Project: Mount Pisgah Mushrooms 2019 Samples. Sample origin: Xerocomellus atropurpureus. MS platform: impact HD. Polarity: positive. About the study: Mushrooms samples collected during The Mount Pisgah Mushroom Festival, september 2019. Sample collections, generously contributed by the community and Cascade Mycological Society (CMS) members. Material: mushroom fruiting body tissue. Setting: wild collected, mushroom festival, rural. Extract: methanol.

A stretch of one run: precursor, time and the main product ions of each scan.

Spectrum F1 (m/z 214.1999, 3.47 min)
105.044	999
172.092	115
100.086	109
106.048	104
103.029	72
79.026	62
77.010	53
198.075	29
71.056	22
144.046	20
105.017	17
161.050	15
140.083	14
84.932	13
170.073	13
104.036	12
214.200	10
95.027	10

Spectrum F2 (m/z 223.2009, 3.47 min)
223.201	999
167.134	823
97.050	449
153.118	189
168.138	64
98.054	21
154.119	19
164.121	14
105.044	11
107.025	10

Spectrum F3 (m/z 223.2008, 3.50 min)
223.201	999
167.134	638
97.050	455
153.118	245
168.137	47
105.046	45
221.186	38
155.024	23
110.050	22
98.054	17
121.009	14
152.105	12
197.068	11
121.052	11
94.999	10
178.139	10
151.101	10

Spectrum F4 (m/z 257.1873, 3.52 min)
257.188	999
105.045	939
201.121	551
144.059	326
97.049	106
103.029	88
106.049	86
202.124	76
153.118	76
145.061	58
79.025	52
110.058	39
255.172	33
143.053	22
117.048	22
115.099	19
155.039	18
130.979	15
166.127	14
109.052	14
128.031	13
91.027	12
189.059	12
95.022	11
124.055	11
107.057	10
198.075	10
154.138	10
160.071	10
203.125	10
146.050	10
142.100	10
154.063	10

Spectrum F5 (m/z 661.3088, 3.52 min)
429.244	999
270.147	756
159.071	601
157.113	465
86.069	342
298.143	326
430.248	319
136.053	242
245.171	235
130.042	225
271.151	182
132.079	166
415.118	162
269.094	149
185.110	145
417.138	143
578.188	108
157.054	98
187.068	96
160.074	82
299.147	81
447.154	71
550.190	70
400.108	70
293.104	63
272.160	61
431.252	54
300.087	53
523.162	48
285.076	45
302.101	44
158.115	44
270.101	40
300.162	39
131.044	38
416.123	38

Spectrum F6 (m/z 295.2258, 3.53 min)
295.226	999
225.144	476
137.049	210
165.118	147
207.132	98
226.146	64
95.034	59
155.060	57
144.059	56
153.118	24
293.211	24
145.063	18
235.200	16
293.176	13
105.044	12
138.050	12
166.124	11
193.154	11
208.136	10
179.135	9
180.142	9
277.219	9
109.052	8
97.049	6
149.084	6
110.046	6
227.150	5

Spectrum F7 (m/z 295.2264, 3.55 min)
295.226	999
165.119	544
225.144	371
207.132	355
137.049	177
226.147	58
95.034	58
166.122	41
155.061	34
208.135	32
293.220	32
179.135	23
235.200	23
144.059	23
109.052	19
105.046	18
275.206	17
145.063	14
293.174	13
138.053	13
277.215	11
209.182	9
153.116	8
180.141	8
96.037	7
163.111	6
247.211	6

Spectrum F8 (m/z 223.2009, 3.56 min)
223.200	999
153.118	917
83.033	440
167.135	140
154.121	116
97.050	64
176.125	49
105.045	44
221.183	43
110.046	41
150.104	40
96.042	31
94.040	30
165.121	28
120.057	27
155.062	23
179.097	23
151.106	22
168.138	22
106.037	21
182.171	21
109.036	19
124.997	19

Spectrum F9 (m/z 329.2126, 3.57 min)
329.212	999
105.044	320
259.131	177
199.106	55
137.048	55
241.119	54
207.133	42
165.119	34
260.134	34
106.048	28
225.144	23
91.026	22
95.033	17
269.188	17
110.047	13
200.109	12
266.180	11
79.026	10
144.060	10
103.029	10
261.136	9
182.083	9
263.231	8
214.128	8
267.181	8
166.121	8
155.064	7
242.123	7
256.095	7
77.013	7
193.153	7
311.208	6
109.054	5
145.062	5
160.050	5
70.036	5

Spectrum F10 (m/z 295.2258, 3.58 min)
295.226	999
225.144	201
165.119	197
207.132	177
238.119	112
137.048	75
235.202	31
166.121	28
208.135	26
293.171	24
155.059	24
226.147	22
144.060	20
179.134	19
105.044	18
95.034	18
109.051	14
239.121	13
277.215	9
293.215	9
138.051	8
237.111	8
180.143	8
153.118	7
145.061	6

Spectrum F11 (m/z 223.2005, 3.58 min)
153.118	999
223.201	699
83.032	282
154.121	80
167.135	33
97.049	21
165.125	19
164.123	17
221.187	16

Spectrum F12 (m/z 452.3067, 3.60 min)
452.306	999
110.046	429
156.056	420
406.300	368
407.302	112
408.313	57
139.090	50
121.077	36
112.062	34
95.034	33
157.058	31
111.049	26
388.288	19
409.316	16
434.295	16
279.219	16
95.059	14
97.075	13
203.110	12
93.044	11
83.032	11
93.018	10
249.182	9
81.042	9
391.289	9
97.038	8
185.098	8
261.208	8
193.153	8
109.076	7
379.286	7
450.291	7
111.092	7
389.287	7
319.265	6
435.296	6

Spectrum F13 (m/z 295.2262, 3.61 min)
295.226	999
225.145	231
207.132	229
165.119	228
137.048	114
144.059	49
235.201	43
105.044	39
166.121	34
226.146	29
179.133	26
95.033	24
155.061	23
153.118	20
208.134	20
109.050	19
277.216	16
293.246	14
180.138	13
145.061	10
221.184	8
293.217	8
238.117	8
138.052	8
181.149	8
225.186	7
114.101	7
209.182	6
164.056	6
130.042	6
222.142	6
236.203	6
110.035	6
136.018	6
151.095	6
164.088	6

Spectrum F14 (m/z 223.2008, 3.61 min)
153.117	999
223.201	783
83.033	286
154.121	70
105.045	25
167.137	23
119.059	20
123.068	19
221.181	18
176.959	18
124.074	14
84.052	13
155.023	13
165.118	13
97.052	12
138.093	12
150.096	12
121.015	11
84.039	11

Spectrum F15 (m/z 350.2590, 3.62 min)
350.260	999
292.215	792
274.203	410
293.218	129
275.206	77
246.208	63
163.116	32
105.044	28
294.228	22
144.058	22
120.057	19
176.123	18
134.074	18
247.208	17
348.242	14
334.267	13
95.034	12
276.214	11
332.213	11
265.161	11
164.122	10
262.168	10
304.180	10
190.141	10
152.048	9
306.242	9
176.061	8
294.159	8

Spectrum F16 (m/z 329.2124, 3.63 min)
329.212	999
105.045	376
165.118	104
207.132	86
259.131	73
106.048	39
225.145	26
137.047	24
241.118	21
79.026	18
103.028	15
269.188	14
199.106	14
166.123	13
208.136	9
260.134	9
95.035	8
109.052	8
213.121	8
144.058	7
137.084	7
155.061	6
243.175	6
270.189	5
327.204	5
179.134	5

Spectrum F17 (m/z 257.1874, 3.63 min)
105.044	999
257.187	965
187.105	614
188.108	76
106.049	60
153.117	49
103.028	41
91.028	32
83.034	29
79.026	29
130.978	15
96.042	11
166.129	11
255.172	10
201.122	10

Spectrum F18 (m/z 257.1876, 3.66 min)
257.187	999
105.045	950
187.105	292
153.117	94
103.029	76
106.048	57
79.026	31
188.108	27
83.032	24
91.027	22
166.126	16
96.041	15
105.024	15
95.030	14

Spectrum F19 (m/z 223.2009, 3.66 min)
223.201	999
153.118	860
83.033	251
154.122	62
151.110	35
167.134	28
150.108	25
137.996	21
140.936	14
149.998	12
111.062	11
119.985	11
167.882	11
149.092	10
159.079	10

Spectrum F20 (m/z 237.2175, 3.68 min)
237.217	999
167.134	916
97.050	548
181.150	75
168.139	59
98.053	52
111.066	38
124.076	19
151.102	13
137.079	11
71.060	10
138.092	9

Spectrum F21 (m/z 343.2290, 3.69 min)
343.229	999
105.045	292
273.147	155
151.065	69
200.111	43
239.161	34
144.060	25
130.029	24
341.217	23
274.149	22
341.264	21
221.153	18
257.190	18
98.034	18
110.046	18
255.139	18
179.135	17
169.077	17
213.121	15
84.053	14
109.048	13
260.041	13
325.212	13
91.028	12
103.028	12
180.144	12
184.068	11
129.079	11
106.048	11
185.082	11
236.106	10
256.136	10
324.202	10
271.132	10
86.033	10
275.158	10

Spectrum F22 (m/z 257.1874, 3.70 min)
257.187	999
105.044	879
187.106	289
106.049	137
255.228	111
188.107	107
86.033	89
130.981	83
153.118	76
137.076	69
144.058	59
255.180	51
79.025	50
98.032	49
159.070	48
140.084	48
95.037	46
109.077	40
129.000	39
114.927	35
161.017	35
167.054	35
247.123	34
138.988	33

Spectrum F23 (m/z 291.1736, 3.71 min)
105.044	999
291.173	724
187.105	121
106.048	77
103.029	48
79.025	44
222.133	31
200.115	18
188.108	16
91.029	14
77.011	12
105.019	12

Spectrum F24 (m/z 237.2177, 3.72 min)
237.218	999
167.134	995
97.050	372
168.138	84
98.052	22
181.151	11

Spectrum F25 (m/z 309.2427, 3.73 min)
144.059	999
167.134	779
309.244	699
105.044	374
223.199	149
97.049	141
179.134	123
221.150	107
307.227	107
239.163	80
307.265	69
143.048	69
145.060	67
238.073	61
195.132	59
168.138	54
194.076	50
153.117	48
291.226	46
224.192	46
222.154	46
110.047	42
261.220	39
135.034	37
209.087	37
151.064	36
193.148	36
207.132	36
185.083	35
306.755	33
121.079	33
219.129	32
147.097	31
134.072	31
123.064	30
106.050	30

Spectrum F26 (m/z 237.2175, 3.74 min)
167.134	999
237.217	842
97.050	423
168.138	113
98.053	34
181.151	23

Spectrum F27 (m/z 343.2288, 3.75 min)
343.228	999
105.045	307
221.149	87
273.147	54
179.136	53
239.163	34
106.048	30
180.139	26
214.101	20
123.066	17
185.078	16
228.061	16
258.143	16
341.205	16
277.251	16
144.058	16
257.145	15
107.060	15
271.163	15
274.150	14
239.082	14
164.092	13
328.187	13
79.029	13
156.058	13
134.074	13
151.063	13
219.172	13
286.123	12
196.104	12
160.055	12
316.280	11
170.097	11
275.104	11
215.099	11
109.054	11

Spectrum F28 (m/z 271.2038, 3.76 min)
271.204	999
105.045	496
201.121	200
167.134	60
106.047	40
97.050	34
202.124	28
79.026	24
103.028	23
124.075	12
180.144	8
77.010	7
110.058	7
230.177	7
269.192	6
165.120	5

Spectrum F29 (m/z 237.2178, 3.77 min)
237.218	999
167.135	564
97.050	234
168.138	45
169.041	13
181.151	8
124.076	7
110.059	7
141.007	7

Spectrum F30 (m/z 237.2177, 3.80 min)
237.217	999
167.134	703
97.050	244
168.137	50
169.040	35
141.007	27
165.120	24
235.202	12
181.155	12
113.010	12
98.052	10
124.076	9
84.054	7

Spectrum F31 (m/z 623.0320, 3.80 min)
623.032	999
540.003	805
477.983	268
558.014	239
475.989	139
393.964	138
455.981	117
413.970	114
415.963	90
541.005	89
331.944	80
457.978	54
351.951	45
478.980	43
289.930	42
353.944	40
287.935	39
291.929	36

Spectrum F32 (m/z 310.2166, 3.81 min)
308.201	999
238.119	541
144.059	170
167.134	129
239.122	103
237.110	56
105.045	55
119.062	34
109.075	21
145.061	19
121.077	19
223.200	17
95.058	16
155.087	15
179.133	14
222.097	14
239.195	14
165.115	13
97.050	13
194.105	13
240.126	13
106.048	12
79.026	12
147.093	12
91.028	11
222.154	11
308.261	11
173.093	10
170.060	10

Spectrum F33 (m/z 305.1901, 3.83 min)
305.189	999
238.119	663
105.045	652
237.111	151
106.047	70
201.120	67
303.175	48
103.030	45
239.123	31
159.024	27
188.052	25
79.026	25
303.231	24
274.205	23
205.150	21
144.059	18
202.123	17
157.053	15
264.174	15
214.130	14
236.155	14
130.980	13
219.167	13
130.044	13
77.011	13
110.061	12
211.108	12
174.103	12
245.125	12
95.061	12
162.051	11
133.079	11
149.078	11
190.077	11
234.144	11
91.027	10

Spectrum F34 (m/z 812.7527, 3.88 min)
136.054	999
159.071	706
295.154	553
284.111	385
727.382	344
212.085	295
764.396	258
314.161	223
614.296	220
368.183	207
651.310	199
594.289	160
86.069	154
350.142	144
765.393	141
155.061	138
322.145	137
311.161	133
481.251	133
495.221	122
357.183	117
667.350	110
615.296	106
728.381	106
137.054	101
453.279	101
283.168	93
477.231	89
464.213	85
132.078	84
577.253	80
170.039	78
160.073	75
130.043	73
296.152	70
736.395	67

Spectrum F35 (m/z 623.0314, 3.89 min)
623.032	999
540.003	828
477.984	333
558.015	251
475.990	182
393.963	169
455.981	158
413.969	113
541.009	106
331.943	99
415.966	89
351.951	71
457.979	49
289.932	43
353.947	42
395.961	40

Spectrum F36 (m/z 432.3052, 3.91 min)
432.305	999
105.044	523
234.171	416
216.159	299
192.083	180
388.288	117
276.183	100
235.174	84
262.167	83
374.259	51
386.275	51
217.162	49
122.074	43
106.047	39
414.292	38
430.301	36
389.295	36
132.058	31
415.297	22
277.185	21
370.281	20
294.235	19
103.028	19
110.047	17
371.278	14
109.076	14
258.173	14
387.272	13
95.058	12
120.057	12
375.262	12
193.088	12
130.045	12
270.191	12
232.160	11
147.057	11

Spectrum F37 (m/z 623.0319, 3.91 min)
623.032	999
540.003	723
477.986	290
558.015	273
475.988	175
393.964	152
455.983	152
415.965	112
413.972	103
331.943	99
351.951	75
541.005	64
353.948	44
289.935	43
269.924	43
291.927	42

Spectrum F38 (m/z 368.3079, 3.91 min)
368.309	999
214.163	922
144.059	722
170.171	569
298.170	490
114.103	291
105.046	278
366.291	171
171.172	140
254.202	125
172.150	107
186.130	101
154.140	98
299.172	98
195.093	85
196.153	76
225.141	76
205.153	75
103.027	75
279.194	75
215.167	73
140.085	66
299.220	66
238.128	66
142.138	63
120.056	61
154.100	61
207.133	61
312.242	61
209.109	60
170.098	59
167.085	58
170.045	55
288.092	54
296.143	54
134.069	53

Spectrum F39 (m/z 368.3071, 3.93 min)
214.164	999
170.171	979
368.307	880
114.103	126
215.166	94
171.174	85
254.199	82
140.085	54
172.150	50
196.150	50
312.244	42
158.097	41
95.059	38
105.044	33
144.059	31
97.075	28
366.252	19
255.202	18
352.236	17
366.293	15
253.110	15
110.046	14
115.106	13
142.135	13
184.116	13
123.094	12
123.056	12
168.153	12
366.209	12
184.074	11
255.171	11
228.179	11
298.168	10
254.158	10
166.104	10
299.167	10

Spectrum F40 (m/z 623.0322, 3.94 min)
623.031	999
540.004	842
477.986	308
558.015	245
455.982	162
475.989	156
393.963	128
541.006	106
413.970	101
415.966	85
331.943	81
289.933	61
351.951	55
457.979	48
269.923	48
291.928	44
